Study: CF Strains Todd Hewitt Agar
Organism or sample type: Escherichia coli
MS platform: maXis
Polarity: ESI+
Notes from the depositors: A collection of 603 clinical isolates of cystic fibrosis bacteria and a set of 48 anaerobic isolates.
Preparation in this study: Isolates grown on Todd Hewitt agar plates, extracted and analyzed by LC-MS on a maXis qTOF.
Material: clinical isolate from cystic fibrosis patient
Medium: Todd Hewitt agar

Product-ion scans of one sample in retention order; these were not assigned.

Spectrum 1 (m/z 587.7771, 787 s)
1) 587.774[100]
2) 184.195[18]
3) 217.005[18]
4) 541.362[18]
5) 148.991[17]
6) 122.985[17]
7) 133.872[17]
8) 429.675[16]
9) 245.185[16]
10) 547.560[16]

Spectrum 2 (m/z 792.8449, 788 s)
1) 607.574[100]
2) 663.658[87]
3) 551.500[74]
4) 227.021[58]
5) 552.498[54]
6) 664.661[54]
7) 130.143[46]
8) 132.147[35]
9) 186.175[33]
10) 421.034[33]

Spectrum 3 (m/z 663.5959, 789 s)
1) 495.369[100]
2) 551.447[88]
3) 496.381[45]
4) 607.518[38]
5) 552.451[27]
6) 439.295[26]
7) 175.169[22]
8) 663.595[21]
9) 226.997[18]
10) 87.064[16]

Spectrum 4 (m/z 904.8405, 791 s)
1) 226.980[100]
2) 664.534[59]
3) 663.530[28]
4) 430.966[28]
5) 362.972[23]
6) 301.251[22]
7) 607.481[21]
8) 904.828[20]
9) 498.961[18]
10) 244.146[14]

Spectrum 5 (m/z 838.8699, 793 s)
1) 226.960[100]
2) 362.941[72]
3) 537.503[30]
4) 430.927[28]
5) 294.951[26]
6) 498.960[18]
7) 430.990[17]
8) 538.513[14]
9) 224.281[13]
10) 566.902[13]

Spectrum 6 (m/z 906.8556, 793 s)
1) 242.293[100]
2) 226.959[66]
3) 243.294[54]
4) 663.476[51]
5) 362.938[47]
6) 247.179[46]
7) 430.927[36]
8) 634.893[35]
9) 158.972[27]
10) 498.918[24]

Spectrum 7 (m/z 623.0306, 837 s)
1) 623.030[100]
2) 428.761[48]
3) 539.999[47]
4) 468.891[45]
5) 256.883[44]
6) 413.268[44]
7) 376.776[41]
8) 469.339[40]
9) 249.924[39]
10) 464.810[38]
